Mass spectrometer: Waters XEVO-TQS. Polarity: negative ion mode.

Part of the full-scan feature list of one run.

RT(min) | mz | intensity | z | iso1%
0.24 | 210.909 | 1.5e6 | - | -
0.24 | 210.973 | 1.3e6 | - | -
0.24 | 234.783 | 1.2e6 | - | -
0.24 | 176.922 | 1.2e6 | - | -
0.24 | 376.810 | 1.1e6 | - | -
0.27 | 234.463 | 1.2e6 | - | -
0.27 | 218.974 | 1.0e6 | - | -
0.31 | 376.938 | 1.3e6 | - | -
0.31 | 283.299 | 1.1e6 | - | -
0.31 | 161.177 | 1.1e6 | - | -
0.34 | 170.138 | 1.4e6 | - | -
0.34 | 157.081 | 1.1e6 | - | -
0.34 | 254.624 | 1.1e6 | - | -
0.34 | 162.137 | 9.6e5 | - | -
0.37 | 92.563 | 1.4e6 | - | -
0.37 | 164.249 | 1.3e6 | - | -
0.37 | 219.102 | 1.3e6 | - | -
0.37 | 236.831 | 1.2e6 | - | -
0.41 | 156.312 | 1.2e6 | - | -
0.41 | 136.663 | 1.2e6 | - | -
0.44 | 175.130 | 1.3e6 | - | -
0.44 | 170.074 | 1.1e6 | - | -
0.44 | 212.765 | 8.0e5 | - | -
0.51 | 173.018 | 1.3e6 | - | -
0.51 | 218.846 | 1.3e6 | - | -
0.51 | 176.474 | 1.2e6 | - | -
0.51 | 93.075 | 1.1e6 | - | -
0.51 | 254.688 | 8.2e5 | - | -
0.54 | 376.618 | 1.4e6 | - | -
0.54 | 219.294 | 1.4e6 | - | -
0.54 | 59.665 | 7.0e5 | - | -
0.58 | 201.436 | 1.4e6 | - | -
0.58 | 132.247 | 1.2e6 | - | -
0.58 | 217.949 | 6.2e5 | - | -
0.61 | 192.283 | 1.4e6 | - | -
0.61 | 282.723 | 1.3e6 | - | -
0.61 | 258.017 | 1.2e6 | - | -
0.61 | 133.143 | 1.1e6 | - | -
0.61 | 202.460 | 1.0e6 | - | -
0.61 | 282.595 | 8.2e5 | - | -
0.61 | 155.032 | 7.2e5 | - | -
0.65 | 130.582 | 1.2e6 | - | -
0.65 | 154.776 | 1.1e6 | - | -
0.68 | 171.290 | 1.2e6 | - | -
0.68 | 212.573 | 1.2e6 | - | -
0.68 | 155.672 | 1.1e6 | - | -
0.68 | 168.217 | 7.7e5 | - | -
0.71 | 167.833 | 1.4e6 | - | -
0.71 | 202.908 | 1.4e6 | - | -
0.71 | 176.538 | 1.2e6 | - | -
0.71 | 202.844 | 1.1e6 | - | -
0.71 | 256.032 | 1.1e6 | - | -
0.71 | 61.521 | 1.1e6 | - | -
0.71 | 148.824 | 9.5e5 | - | -
0.71 | 160.153 | 9.2e5 | - | -
0.71 | 282.531 | 6.6e5 | - | -
0.75 | 283.299 | 1.3e6 | - | -
0.75 | 203.036 | 1.3e6 | - | -
0.75 | 92.435 | 1.1e6 | - | -
0.75 | 210.973 | 1.1e6 | - | -
0.75 | 219.038 | 7.7e5 | - | -
0.78 | 61.841 | 1.2e6 | - | -
0.78 | 136.279 | 1.0e6 | - | -
0.78 | 61.649 | 9.3e5 | - | -
0.78 | 283.363 | 8.8e5 | - | -
0.78 | 376.618 | 6.7e5 | - | -
0.82 | 377.130 | 1.2e6 | - | -
0.82 | 62.033 | 1.1e6 | - | -
0.82 | 141.335 | 1.1e6 | - | -
0.82 | 171.098 | 8.8e5 | - | -
0.82 | 256.096 | 7.2e5 | - | -
0.85 | 147.096 | 1.4e6 | - | -
0.85 | 156.825 | 1.3e6 | - | -
0.85 | 218.525 | 1.1e6 | - | -
0.85 | 148.504 | 1.1e6 | - | -
0.85 | 259.681 | 9.8e5 | - | -
0.85 | 217.693 | 8.2e5 | - | -
0.85 | 130.518 | 6.9e5 | - | -
0.85 | 128.918 | 6.7e5 | - | -
0.88 | 218.974 | 1.2e6 | - | -
0.88 | 156.761 | 1.2e6 | - | -
0.88 | 202.012 | 1.1e6 | - | -
0.88 | 196.124 | 9.9e5 | - | -
0.92 | 146.264 | 1.2e6 | - | -
0.92 | 174.746 | 1.2e6 | - | -
0.92 | 255.072 | 1.1e6 | - | -
0.95 | 168.025 | 1.4e6 | - | -
0.95 | 59.921 | 1.4e6 | - | -
0.95 | 92.371 | 1.3e6 | - | -
0.95 | 235.039 | 1.2e6 | - | -
0.95 | 167.961 | 1.2e6 | - | -
0.99 | 93.075 | 9.7e5 | - | -
0.99 | 218.013 | 8.5e5 | - | -
1.02 | 170.138 | 1.1e6 | - | -
1.02 | 194.396 | 1.0e6 | - | -
1.02 | 144.344 | 9.3e5 | - | -
1.05 | 164.825 | 1.3e6 | - | -
1.05 | 201.372 | 1.2e6 | - | -
1.09 | 156.633 | 1.1e6 | - | -
1.09 | 59.985 | 9.5e5 | - | -
